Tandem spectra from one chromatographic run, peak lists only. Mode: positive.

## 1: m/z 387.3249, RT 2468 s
[331.3084,6], [219.1476,9], [202.0002,5], [201.1718,100], [173.1641,7]

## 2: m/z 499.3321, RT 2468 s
[499.3331,17], [443.2705,100], [387.2080,13]

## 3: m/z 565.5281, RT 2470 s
[548.5137,40], [547.6694,100], [546.6727,14], [519.6886,15], [509.5011,9], [508.5794,9], [507.6727,33], [505.4906,28], [477.6544,9], [371.4419,22]

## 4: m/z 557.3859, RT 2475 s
[548.5202,10], [540.6325,26], [539.6926,100], [538.7862,29], [521.6853,10], [512.7383,11], [502.3550,9], [501.5064,54], [499.3843,21], [472.0363,9]

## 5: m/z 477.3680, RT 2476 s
[460.5110,100], [441.6834,44], [435.5151,26], [433.4265,26], [421.4510,52], [420.6645,19], [417.4255,34], [393.4770,30], [392.3357,20], [109.1294,23]

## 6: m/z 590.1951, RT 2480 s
[590.1948,100], [559.4045,6], [549.1489,5], [549.0932,6], [454.2686,5], [371.7073,6], [291.2332,12], [273.0793,5], [165.0907,9], [133.0858,14]

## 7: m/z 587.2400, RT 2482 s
[570.4691,100], [569.7908,62], [568.9487,17], [543.5741,5], [531.6865,4], [527.7672,11], [515.5781,6], [342.1924,16], [341.1526,5], [212.2422,13]

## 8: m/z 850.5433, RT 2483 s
[833.8499,25], [832.8037,53], [793.0272,12], [791.7720,43], [790.7715,37], [765.7810,38], [763.8342,100], [665.7498,22], [566.5182,26], [287.1111,22]

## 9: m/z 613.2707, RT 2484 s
[596.8657,16], [595.9120,56], [595.0724,55], [555.7368,22], [489.6682,45], [488.7145,81], [358.2531,90], [357.2619,100], [356.2330,62], [355.2703,41]

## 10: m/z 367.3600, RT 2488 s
[332.4020,25], [323.3280,23], [309.3446,76], [279.3342,47], [227.2393,100], [151.1093,27], [95.1230,21]

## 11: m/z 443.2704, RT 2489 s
[425.4550,7], [387.3035,100]

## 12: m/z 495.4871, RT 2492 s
[480.6888,10], [478.4947,29], [477.4915,99], [459.4607,10], [440.4235,25], [439.3871,100], [435.7289,19], [434.7633,10], [432.7537,9], [393.4580,8]

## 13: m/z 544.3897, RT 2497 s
[499.3332,20], [443.2704,100], [387.2079,14]

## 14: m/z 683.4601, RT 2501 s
[666.6202,22], [665.6486,22], [664.7834,9], [647.6584,8], [638.6595,14], [625.5889,21], [624.6218,100], [623.7049,15], [607.7150,8], [552.7878,19]

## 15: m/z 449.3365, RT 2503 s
[433.3111,5], [431.5046,100], [407.4820,3], [404.4590,5], [403.4649,4], [392.7267,4], [365.2940,3], [151.1660,5], [123.1368,5], [109.1416,3]

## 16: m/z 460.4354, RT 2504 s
[443.5126,28], [424.5204,8], [403.7676,4], [402.7380,9], [397.4485,5], [377.6761,8], [131.1188,100], [123.1288,4], [113.1447,28], [97.0278,4]

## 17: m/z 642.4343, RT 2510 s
[631.0026,3], [625.6429,61], [624.9551,12], [624.0951,4], [607.5640,4], [519.5702,100], [518.4097,3], [501.6111,30]

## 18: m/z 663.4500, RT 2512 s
[663.4501,19], [607.3908,66], [551.3284,100], [495.2653,62], [186.0775,9], [185.0768,23], [184.0732,83]

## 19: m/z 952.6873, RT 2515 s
[935.8774,21], [935.0060,4], [515.5607,3], [487.5263,3], [256.0022,5], [255.2988,100], [227.2646,63]

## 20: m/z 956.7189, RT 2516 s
[939.9125,10], [938.9375,4], [387.3634,4], [359.3212,5], [299.2866,4], [271.2699,4], [256.2841,4], [255.2886,100], [227.2455,69]

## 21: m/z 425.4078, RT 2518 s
[409.1370,7], [408.4617,38], [407.4982,100], [384.3912,7], [383.1452,5], [380.4022,5], [369.1945,12], [367.4550,5], [340.7751,5], [337.3886,8]

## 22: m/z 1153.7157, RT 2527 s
[1135.8793,58], [1134.8776,32], [1068.9719,100], [1067.2081,36], [1041.3257,44], [950.0314,37], [839.6876,63], [819.8730,34], [799.9762,36], [789.7625,59]

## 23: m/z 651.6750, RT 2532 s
[567.4315,3], [326.3409,100], [186.0786,3], [185.0771,11], [184.0730,59]

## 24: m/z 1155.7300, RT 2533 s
[1138.9827,45], [1138.0081,58], [1126.0414,63], [1097.6757,100], [1068.9069,77], [1035.9640,42], [969.7399,57], [871.8489,45], [833.6886,64], [689.8931,46]

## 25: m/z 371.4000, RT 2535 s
[355.0697,9], [353.0441,3], [329.0074,8], [310.9969,7], [285.0091,7], [268.9496,7], [196.0389,4], [195.0358,100], [116.9680,13]

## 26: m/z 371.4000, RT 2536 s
[356.1257,5], [355.2198,100], [353.4377,16], [329.2162,23], [259.2619,8], [195.1772,6]

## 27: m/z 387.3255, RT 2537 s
[345.2089,6], [331.3364,23], [327.3738,8], [243.2905,78], [220.1169,6], [219.2117,100], [217.2443,40], [173.7910,14], [173.0756,46], [149.1941,9]

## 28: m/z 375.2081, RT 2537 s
[375.2077,100], [319.1454,70], [263.0829,16]

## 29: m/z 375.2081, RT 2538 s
[319.9939,13], [319.2609,100]

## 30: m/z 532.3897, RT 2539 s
[487.3328,51], [431.2707,100], [375.2079,63]

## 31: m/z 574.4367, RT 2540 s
[557.7020,18], [556.7478,52], [555.8455,22], [539.4838,10], [537.8289,9], [529.4363,20], [517.8802,10], [499.6873,12], [487.5216,100], [461.7235,13]

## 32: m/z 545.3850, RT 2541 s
[529.5240,78], [528.6025,50], [527.7164,19], [511.1515,6], [501.6983,13], [489.5318,9], [488.5389,9], [487.4184,100], [483.6681,8], [221.2767,12]

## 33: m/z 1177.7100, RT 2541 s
[1160.1031,5], [887.7860,3], [886.8813,100], [885.9429,44], [884.9191,14]

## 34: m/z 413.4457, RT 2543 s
[397.4612,100], [357.4054,10], [355.3926,18], [354.4160,50], [351.4341,10], [341.4218,10], [327.3282,24], [302.3597,9], [298.8668,10], [227.2353,13]

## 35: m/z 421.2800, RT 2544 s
[421.2850,100], [403.2739,3], [351.2059,3], [350.1989,57], [322.1633,2], [321.1594,6], [309.1596,39], [308.1518,30], [251.0812,27], [136.0755,2]

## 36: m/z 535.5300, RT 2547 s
[527.3725,3], [519.2688,100], [503.3441,33], [502.6504,4], [490.5625,16], [489.7320,5], [479.5347,33], [475.5685,6], [423.3903,3], [281.1559,15]

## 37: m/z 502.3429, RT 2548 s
[502.3445,4], [446.2816,36], [390.2190,100], [334.1565,11], [264.2685,20]

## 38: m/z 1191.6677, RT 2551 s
[1191.6716,6], [900.5807,53], [542.2996,62], [394.2627,3], [392.2470,4], [380.2473,14], [321.0495,15], [279.0388,31], [261.0280,100], [170.9964,6]

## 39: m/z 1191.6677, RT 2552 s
[1173.9229,16], [900.8240,100], [882.7821,5], [780.7720,9], [542.4363,25]

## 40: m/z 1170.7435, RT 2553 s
[1154.1813,64], [1152.9592,100], [1135.0731,41], [1127.4171,83], [1021.1239,45], [983.0322,32], [863.9187,38], [843.8875,40], [810.7938,38], [358.3235,33]

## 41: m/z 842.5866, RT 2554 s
[825.8737,13], [824.7759,100], [808.8143,48], [806.8705,11], [786.7382,18], [783.8198,8], [728.7831,12], [657.7477,94], [482.4063,68], [481.4889,59]

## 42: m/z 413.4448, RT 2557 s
[396.4759,86], [385.8009,16], [366.6548,26], [337.6834,24], [329.7657,19], [317.3271,21], [301.2591,100], [299.7378,21], [179.1746,14], [129.1167,18]

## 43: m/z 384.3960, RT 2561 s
[366.3728,45], [354.3768,6], [345.1447,5], [323.3309,100], [310.3105,55], [272.9971,5], [196.2233,4], [133.1134,5], [119.8886,5], [103.0754,56]

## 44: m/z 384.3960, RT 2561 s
[364.8497,12], [349.7381,13], [340.3858,20], [337.3437,100], [328.3994,23], [313.9542,16], [301.9294,8], [299.3004,8], [212.1737,10], [97.1355,10]

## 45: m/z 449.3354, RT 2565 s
[433.3005,4], [432.5236,6], [431.5285,100], [421.6641,3], [365.4022,3], [351.3888,4]

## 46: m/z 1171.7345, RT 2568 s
[1155.6107,96], [1145.2064,90], [1137.0824,47], [1087.8596,100], [1055.2776,46], [970.0803,53], [916.6606,73], [884.7164,70], [741.9817,52], [635.3115,47]

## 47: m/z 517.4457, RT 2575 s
[502.5584,13], [445.5221,4], [405.4349,100], [363.4129,16]

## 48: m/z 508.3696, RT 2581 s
[491.5562,8], [490.6637,100], [489.6728,6], [472.7348,10], [463.6831,4], [462.7812,4], [460.7091,4], [450.4715,3], [315.2614,38]

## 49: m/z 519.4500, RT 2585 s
[504.6155,20], [503.5772,24], [501.5749,6], [446.5022,8], [408.0445,7], [407.4402,91], [406.4576,100], [405.4400,24], [364.4461,24]

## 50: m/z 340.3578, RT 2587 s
[325.2713,14], [323.3792,100], [293.7635,7], [285.1467,6], [241.2612,8], [238.2100,7], [225.2164,11], [220.2436,8], [209.2641,8], [97.0506,7]

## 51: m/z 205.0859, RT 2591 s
[190.2333,30], [189.1924,99], [188.1891,69], [162.1599,77], [161.1109,17], [159.2006,24], [145.0486,29], [131.0298,100], [121.1084,23], [63.0591,21]

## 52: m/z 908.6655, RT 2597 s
[891.8019,28], [890.6244,3], [515.6101,4], [487.4191,3], [255.2702,100], [227.8175,7], [227.1971,68]

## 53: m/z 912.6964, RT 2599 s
[895.8850,9], [827.7648,5], [792.7365,4], [359.3982,4], [299.2785,3], [255.3103,100], [227.9032,7], [227.2615,64]

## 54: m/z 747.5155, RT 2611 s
[465.2370,6], [463.2198,12], [185.0770,14], [184.0733,100], [124.9999,4], [124.9380,3]

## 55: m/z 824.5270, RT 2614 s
[807.7843,19], [806.8169,100], [781.7484,11], [766.7946,20], [765.8143,67], [739.8083,12], [737.7765,10], [722.7102,9], [542.4443,9], [184.0986,51]

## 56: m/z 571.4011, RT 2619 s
[563.1470,27], [562.1173,9], [554.6105,28], [553.6582,100], [552.6521,31], [527.6108,33], [526.7795,10], [515.5722,25], [511.4951,9], [371.3974,13]

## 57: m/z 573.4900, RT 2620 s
[556.4964,26], [555.6326,68], [531.6283,9], [517.6738,10], [515.5418,15], [513.4911,20], [499.4823,9], [337.4061,58], [319.2793,30], [311.3431,100]

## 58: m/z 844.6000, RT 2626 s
[827.5233,6], [826.8054,55], [810.9263,17], [808.7832,6], [800.8594,6], [759.9685,5], [730.7029,11], [660.9008,5], [659.8031,100], [283.1606,8]

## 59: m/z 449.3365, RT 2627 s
[432.4859,8], [431.4817,100], [407.3714,3], [390.6701,4], [361.4008,5], [347.4276,4], [345.4279,3], [249.2892,5], [139.1300,3], [109.1429,4]

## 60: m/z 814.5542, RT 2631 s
[796.9049,70], [780.8602,13], [778.8070,12], [755.6764,7], [740.7440,23], [727.7301,8], [629.7493,100], [489.4415,7], [433.2807,25], [184.0711,30]

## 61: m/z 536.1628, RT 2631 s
[415.0365,37], [359.0285,14], [344.9764,25], [341.0177,7], [299.0617,100], [281.0511,55], [223.0634,10], [221.0841,10], [167.0554,20], [149.0448,53]

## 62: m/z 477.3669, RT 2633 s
[469.0500,16], [460.5174,100], [458.7967,34], [445.8581,22], [444.9908,17], [421.5084,54], [418.6858,14], [416.8090,14], [393.4592,28], [361.3475,15]

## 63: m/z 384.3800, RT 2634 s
[367.4544,100], [354.7229,35], [349.4195,24], [328.3275,17], [313.3906,54], [299.2274,59], [296.3507,15], [176.0076,16], [175.1108,79], [103.1435,95]

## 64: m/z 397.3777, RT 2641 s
[378.6826,59], [369.6549,86], [340.4066,25], [339.3847,65], [337.4078,100], [322.8209,25], [298.7067,51], [267.2738,65], [179.2206,29], [113.1414,32]

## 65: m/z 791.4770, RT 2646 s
[774.7811,6], [773.8710,12], [606.7569,100], [605.7714,9], [481.4677,6], [464.4390,12], [463.3379,57], [453.3121,7], [436.3310,8], [435.3319,50]

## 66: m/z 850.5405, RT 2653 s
[833.7401,28], [832.8356,83], [816.9146,13], [814.9160,17], [792.7880,100], [791.8374,75], [765.5303,13], [763.7990,66], [667.7899,15], [566.5471,16]

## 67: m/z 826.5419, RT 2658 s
[808.8176,100], [785.2520,4], [767.7875,11], [766.9849,4], [765.6886,3], [739.7771,9], [728.8359,3], [714.5728,4], [641.8766,8], [184.0556,66]

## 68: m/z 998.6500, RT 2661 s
[981.9530,12], [980.9146,100], [962.7593,10], [938.7682,9], [913.9126,12], [878.8640,34], [836.8715,21], [656.8263,8], [493.6742,13], [492.7750,9]

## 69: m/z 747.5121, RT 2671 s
[463.2213,4], [185.0768,13], [184.0731,100]

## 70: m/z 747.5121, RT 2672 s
[730.8129,30], [729.8685,100], [715.7952,17], [711.6453,24], [688.7726,34], [649.9565,19], [623.7006,20], [606.8290,35], [562.8042,43], [184.2018,59]

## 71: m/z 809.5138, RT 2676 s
[626.5198,4], [604.5379,4], [284.2626,4], [283.2630,8], [256.2362,5], [255.2324,7], [185.0765,13], [184.0731,100], [146.9812,9], [133.0859,4]

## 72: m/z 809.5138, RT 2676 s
[801.4073,34], [800.7516,63], [791.9233,75], [750.7753,100], [749.6345,23], [735.6986,18], [724.7970,74], [626.7421,29], [481.5819,17], [184.2336,41]

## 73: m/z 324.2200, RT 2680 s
[294.6815,24], [280.3485,23], [278.3363,100], [265.1937,95], [264.1939,81], [261.3235,23], [243.3022,25], [222.9572,23], [194.2247,31], [170.1153,50]

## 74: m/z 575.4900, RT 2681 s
[558.5893,5], [557.6523,22], [519.5110,3], [517.6241,9], [339.3615,10], [315.3631,39], [314.3563,100], [244.3061,5], [243.2913,6]

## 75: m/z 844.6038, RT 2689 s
[835.8256,9], [826.8213,100], [810.8920,27], [690.7130,10], [659.8053,94], [484.4505,17], [483.4294,17], [482.4130,20], [481.4399,23], [255.3230,10]

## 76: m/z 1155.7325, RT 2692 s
[1129.0385,37], [1094.7700,62], [1078.0940,42], [1066.9506,100], [865.0525,51], [857.7112,58], [807.7528,42], [565.3718,74], [372.4427,58], [258.3208,45]

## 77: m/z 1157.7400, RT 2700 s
[1141.1583,38], [1139.8558,11], [930.9209,5], [887.0886,5], [762.7449,7], [603.5940,6], [591.2288,6], [299.2979,5], [256.2514,57], [255.2261,100]

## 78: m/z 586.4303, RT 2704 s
[569.6808,100], [568.7151,91], [567.9944,22], [541.8021,17], [530.6298,37], [528.6843,12], [526.4456,18], [513.7428,11], [505.5672,11], [320.3104,23]

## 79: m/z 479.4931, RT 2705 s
[460.6630,100], [447.7015,42], [435.7128,44], [348.7347,48]

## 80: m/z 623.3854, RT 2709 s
[567.3226,23], [511.2605,100], [455.1977,59], [399.1355,10]

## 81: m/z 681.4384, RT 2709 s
[385.0432,4], [227.2007,16], [185.0768,9], [184.0732,100], [183.1900,4], [172.0027,5], [135.1176,4], [134.9819,23], [116.9926,4], [95.0855,8]

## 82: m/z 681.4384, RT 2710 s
[664.7671,6], [663.7169,19], [662.7180,4], [636.7391,6], [635.8650,5], [623.6861,8], [617.7033,5], [569.6411,100], [184.9382,4], [184.0886,15]

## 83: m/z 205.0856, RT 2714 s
[176.9687,6], [164.1074,8], [163.2055,30], [162.1387,8], [149.1338,100], [148.1630,25], [132.1448,13], [123.1613,11], [121.1257,8], [89.9092,13]

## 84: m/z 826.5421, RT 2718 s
[818.8727,10], [808.8823,100], [767.8137,24], [750.0593,12], [741.9214,22], [739.7635,24], [724.5435,23], [685.7738,13], [641.9036,13], [506.5351,12]

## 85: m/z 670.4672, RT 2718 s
[626.2616,5], [625.5851,100], [624.7285,4], [607.6149,10], [533.5169,8], [519.5052,12], [517.5121,3], [515.5004,3], [413.4514,10]

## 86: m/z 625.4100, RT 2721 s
[607.5867,100], [569.5500,18], [568.5396,4], [533.4905,46], [517.5464,38], [515.5024,30], [503.5341,7], [411.4357,7], [341.2817,7], [251.1808,9]

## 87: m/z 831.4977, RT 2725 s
[589.7059,5], [571.6683,42], [549.7036,38], [283.1555,100], [265.1553,4]

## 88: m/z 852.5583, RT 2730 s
[835.7378,10], [834.9141,59], [794.8010,10], [793.8466,16], [792.8754,14], [765.6687,20], [667.8468,8], [548.4449,8], [288.0724,11], [287.0715,100]

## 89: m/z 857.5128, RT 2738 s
[615.7375,8], [597.7068,64], [575.7046,43], [284.0581,4], [283.1384,100]

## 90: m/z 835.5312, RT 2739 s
[817.7684,76], [776.8766,81], [748.8575,71], [650.8289,26], [581.5823,62], [575.7234,100], [553.5430,24], [499.4784,42], [481.4525,27], [357.2532,23]

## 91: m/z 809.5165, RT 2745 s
[800.9475,98], [792.5518,42], [791.7308,77], [774.6517,38], [750.8906,100], [749.8864,35], [724.7729,42], [668.8932,31], [624.7785,42], [184.1893,52]

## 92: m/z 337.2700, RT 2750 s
[320.3545,100], [264.2617,30], [161.9155,39], [161.2122,96], [153.1097,40], [135.1071,96], [127.1360,45], [83.1098,75]

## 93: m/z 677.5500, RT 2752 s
[186.0776,12], [185.0770,27], [184.0733,100]

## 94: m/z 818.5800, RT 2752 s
[481.2335,9], [480.2179,8], [479.2146,11], [461.2058,5], [339.2892,100], [337.2730,76], [258.2478,5], [184.0731,55], [176.9928,5], [95.0859,5]

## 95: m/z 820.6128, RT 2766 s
[803.8459,100], [802.9651,16], [515.6526,6], [487.4855,7], [482.4338,23], [481.4346,17], [460.4301,5], [459.4888,6], [227.9344,19]

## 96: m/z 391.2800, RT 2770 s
[279.3138,100], [261.2446,20], [260.2902,5], [167.0132,21], [149.1055,96]

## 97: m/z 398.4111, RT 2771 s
[398.4065,76], [396.7942,8], [380.3883,100], [368.3883,85], [366.1890,6], [352.3634,10], [342.2296,10], [338.3749,8], [159.0912,6], [137.9403,7]

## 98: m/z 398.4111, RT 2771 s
[370.6755,16], [369.2847,10], [366.6666,22], [354.6991,12], [352.7184,28], [342.6837,27], [339.4092,15], [300.3663,25], [299.3491,100], [199.2247,10]

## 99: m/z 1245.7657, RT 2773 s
[1228.1198,34], [1214.4130,43], [1088.2574,46], [1062.1283,35], [1043.0702,100], [955.0164,38], [953.0424,37], [880.9497,99], [879.6970,94], [556.7720,61]

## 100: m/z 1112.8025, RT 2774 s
[283.2632,100], [255.2316,24], [227.2005,95]

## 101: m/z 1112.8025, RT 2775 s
[1096.1888,100], [1095.4744,16], [1094.4308,5], [913.9192,7], [813.7424,6], [587.6018,8], [543.6652,7], [531.5985,10], [415.4669,20], [227.2785,75]

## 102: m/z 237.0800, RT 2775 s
[237.0830,5], [195.0358,96], [152.9890,3], [134.9785,10], [116.9680,100]

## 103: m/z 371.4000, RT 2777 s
[355.2678,38], [353.3683,42], [330.0870,10], [329.1615,100], [311.2986,11], [295.1118,9], [269.3048,5], [259.2776,37], [195.1565,24], [129.1289,5]

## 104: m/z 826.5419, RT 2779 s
[257.2380,9], [256.2351,21], [255.2314,32], [229.2063,4], [228.2041,18], [227.1999,27], [184.0731,100]

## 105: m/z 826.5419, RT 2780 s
[809.7784,16], [808.8561,100], [808.2311,30], [792.8446,26], [768.8871,17], [767.8730,15], [767.0706,15], [739.5546,14], [685.9869,14], [184.1394,83]

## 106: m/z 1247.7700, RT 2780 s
[1230.9816,100], [1188.3192,78], [1045.0463,99], [1043.9235,74], [996.1722,51], [914.7437,48], [911.9968,62], [882.9896,73], [762.7211,64], [485.5588,83]

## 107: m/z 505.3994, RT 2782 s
[497.0503,43], [488.5185,46], [477.6577,10], [473.7094,13], [469.6650,47], [449.4269,100], [448.4487,21], [447.6664,24], [393.0746,11], [379.4376,15]

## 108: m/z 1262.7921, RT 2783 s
[1245.2578,40], [1189.6484,70], [1128.9753,37], [1061.0490,44], [957.6431,42], [896.6768,100], [832.9672,34], [713.7172,62], [695.7738,67], [309.3027,38]

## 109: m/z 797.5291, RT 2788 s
[779.7075,100], [625.6434,18], [461.3960,61], [460.3582,60], [459.3934,96], [458.3681,72], [457.3428,45], [361.3155,21], [339.3672,30], [306.0293,36]

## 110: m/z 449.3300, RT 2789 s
[430.7253,84], [413.5085,100], [404.0308,36], [309.3476,80], [291.3029,74], [290.3093,48], [289.3446,55], [179.1875,33], [142.1449,73], [109.1159,34]

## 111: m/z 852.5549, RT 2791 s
[835.0195,100], [832.7511,38], [817.8168,81], [811.3580,66], [765.7454,38], [712.2031,40], [709.0380,43], [575.6392,48], [531.7816,41], [440.4831,43]

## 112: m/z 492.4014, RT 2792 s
[474.6758,11], [447.5264,100]

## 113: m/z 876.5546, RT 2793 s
[860.0845,38], [858.7795,76], [818.9226,97], [818.3148,37], [817.2556,27], [691.8843,100], [594.4607,24], [575.8062,45], [547.7433,40], [481.5415,95]

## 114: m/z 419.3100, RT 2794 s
[363.4297,10], [359.3231,3], [293.2504,27], [275.8891,5], [275.1677,100], [149.0658,17], [127.1239,39], [85.1185,8]

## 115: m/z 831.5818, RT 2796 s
[549.4864,20], [283.0187,100], [265.0085,4], [184.0731,19]

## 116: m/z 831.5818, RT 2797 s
[814.6752,10], [813.9071,34], [690.9023,11], [646.8693,28], [575.7509,7], [571.6395,57], [549.7400,32], [495.5822,11], [493.5840,11], [283.2326,100]

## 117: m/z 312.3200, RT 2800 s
[297.3354,61], [280.2918,30], [269.2491,63], [256.0683,100], [254.2771,51], [212.1713,42], [154.1492,37], [125.0812,62], [111.9854,35], [111.0106,59]

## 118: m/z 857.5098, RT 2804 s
[615.7030,5], [598.3418,3], [597.6812,78], [575.6991,44], [283.1540,100]

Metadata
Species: Homo sapiens
Acquired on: LTQ Orbitrap Velos
Time: 0 h
Method: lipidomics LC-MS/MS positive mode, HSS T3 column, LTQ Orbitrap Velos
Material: primary human airway epithelial cells
Treatment: icMERS-CoV infection
Project: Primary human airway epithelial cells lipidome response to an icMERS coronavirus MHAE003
